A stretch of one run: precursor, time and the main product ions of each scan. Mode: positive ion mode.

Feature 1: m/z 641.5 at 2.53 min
187.0 14
213.9 8
276.5 9
287.5 7
288.0 8
297.5 14
307.5 11
327.5 12
349.0 8
372.0 10
393.2 13
394.0 9
400.0 7
416.0 8
495.9 10
501.1 8
514.1 10
518.0 12
524.0 8
532.7 7
540.0 35
601.9 9
602.0 100
603.0 25
604.0 9
613.5 8
618.0 7
622.0 14
623.0 8
638.0 7
641.5 69

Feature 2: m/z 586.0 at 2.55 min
126.0 9
128.1 11
184.0 7
195.0 8
230.9 8
243.1 7
246.9 14
249.0 8
267.9 7
295.0 8
325.1 7
333.0 7
347.0 8
360.0 10
373.9 8
376.8 10
383.5 8
390.9 12
412.0 7
412.1 8
421.6 10
424.9 8
463.0 8
471.5 9
474.4 8
476.0 9
484.0 11
484.9 8
485.8 8
485.9 12
510.0 10
528.8 9
558.0 61
559.0 11
562.1 9
586.0 100

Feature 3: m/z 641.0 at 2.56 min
108.2 5
121.0 5
165.0 3
184.0 5
239.2 4
260.0 4
267.9 6
290.0 4
297.4 4
302.9 3
306.5 10
311.0 4
330.0 4
337.1 4
369.6 6
388.9 5
394.0 4
398.0 5
405.0 5
419.0 6
440.0 5
456.0 8
465.2 4
498.9 4
518.9 5
533.2 5
540.0 4
548.9 5
562.0 5
582.0 3
602.0 51
603.0 9
638.0 6
641.0 100

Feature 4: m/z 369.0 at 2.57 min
123.1 8
129.1 9
155.0 10
181.1 9
202.9 8
205.0 11
216.1 8
247.9 20
265.0 9
274.5 13
280.5 10
288.5 10
297.5 35
298.0 14
298.5 9
298.5 9
306.5 11
307.5 29
316.9 10
317.5 29
318.5 23
337.5 42
338.0 18
338.5 39
339.0 26
340.0 20
345.0 10
347.5 74
348.5 100
353.0 9
353.9 15
357.4 11
357.4 10
357.5 45
360.0 9
366.5 13

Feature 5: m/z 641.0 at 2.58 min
133.0 4
184.0 5
206.0 4
245.9 6
247.1 4
249.9 4
302.2 5
310.0 4
311.0 4
317.5 4
336.5 4
352.0 6
354.0 4
374.0 9
418.0 4
424.6 5
455.9 4
457.0 4
469.1 4
478.0 6
481.0 4
499.9 4
518.0 7
542.0 5
562.0 4
577.3 4
581.8 4
582.0 8
599.9 4
602.0 78
603.0 12
618.0 5
622.0 5
641.0 100

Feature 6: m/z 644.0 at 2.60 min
105.1 2
157.0 3
187.0 2
204.1 2
208.9 3
232.9 2
252.2 2
304.5 3
307.5 2
308.5 2
318.6 2
322.7 2
327.5 2
351.0 2
357.5 3
373.6 2
374.0 5
398.0 3
432.5 2
507.5 2
518.0 4
518.0 2
543.0 2
582.0 2
602.0 18
603.0 3
604.0 3
610.5 2
622.0 4
631.0 2
641.0 25
641.5 12
641.7 3
642.0 4
643.9 4
644.0 100

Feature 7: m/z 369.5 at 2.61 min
77.0 6
86.8 6
165.1 5
185.9 6
229.9 6
247.9 20
298.7 8
306.5 11
307.5 5
307.5 7
318.6 8
327.5 8
328.5 17
330.0 7
337.5 50
338.4 5
338.5 52
339.5 5
341.1 6
347.5 43
348.0 8
348.3 5
348.5 100
348.7 5
348.7 6
349.0 6
349.0 6
349.2 5
357.4 10
357.5 76
358.0 9
358.5 5
360.0 9
366.5 6
369.3 10
369.3 9

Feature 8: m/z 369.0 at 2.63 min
139.1 8
212.9 7
294.9 8
297.5 23
298.5 8
300.7 7
306.5 19
307.5 21
308.5 8
316.5 7
317.5 11
321.0 7
327.5 14
328.5 10
329.5 9
337.5 8
337.5 25
338.0 11
338.5 33
338.7 8
338.7 8
339.0 11
339.2 15
347.5 58
348.5 100
348.7 14
349.0 16
349.4 7
350.2 8
353.0 9
354.0 9
357.5 56
358.0 14
360.0 12
363.2 7
369.3 11

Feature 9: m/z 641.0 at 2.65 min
115.4 4
118.0 4
214.0 4
276.7 4
285.9 4
290.0 8
318.5 4
337.5 4
371.0 3
374.0 5
384.5 3
391.9 4
418.9 7
427.9 5
428.9 4
458.0 4
461.0 4
505.2 4
518.0 12
540.0 5
540.3 5
542.0 10
547.9 4
561.2 5
562.0 9
582.0 7
594.2 4
602.0 4
602.0 56
603.0 6
608.5 5
620.0 5
622.0 5
638.0 9
640.7 4
641.0 100

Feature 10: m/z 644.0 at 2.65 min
134.3 2
161.9 2
207.0 2
210.9 2
247.9 3
249.0 2
254.9 4
297.5 2
317.7 2
330.5 3
350.0 4
386.9 3
412.0 2
415.9 3
421.5 2
436.0 4
437.0 3
446.2 2
480.0 2
502.0 3
518.0 5
521.0 2
532.1 3
557.0 2
582.0 3
600.0 2
602.0 22
603.0 5
619.0 2
638.0 5
640.7 3
641.0 43
641.2 2
641.5 10
643.9 3
644.0 100

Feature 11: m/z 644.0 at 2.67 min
216.9 2
217.1 2
225.0 2
245.0 3
247.9 2
268.9 2
269.0 2
285.9 2
286.7 2
288.9 2
290.0 2
300.1 2
308.5 2
338.5 2
351.0 2
358.0 2
456.0 2
478.0 3
502.9 2
529.1 2
542.0 2
554.5 2
565.0 2
568.9 2
575.4 2
582.0 3
602.0 9
603.0 2
614.0 2
641.0 23
641.3 2
641.5 7
642.0 4
642.5 2
643.9 3
644.0 100

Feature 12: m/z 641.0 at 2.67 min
125.0 6
245.2 8
266.0 8
272.0 7
276.5 6
299.5 10
300.0 8
317.0 7
318.0 8
325.0 8
327.5 8
358.0 7
365.1 7
372.0 10
388.9 6
394.0 6
396.0 6
400.9 6
432.0 12
435.9 6
504.4 6
516.0 8
518.0 8
520.9 6
522.0 11
539.0 7
541.0 8
562.0 12
567.0 6
581.0 7
599.0 8
602.0 63
603.0 15
612.9 9
640.9 6
641.0 100

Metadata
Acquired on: impact
Study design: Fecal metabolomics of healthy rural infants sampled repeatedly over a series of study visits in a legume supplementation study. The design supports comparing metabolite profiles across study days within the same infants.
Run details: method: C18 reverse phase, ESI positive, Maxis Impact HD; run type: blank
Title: Malawi Legume Study
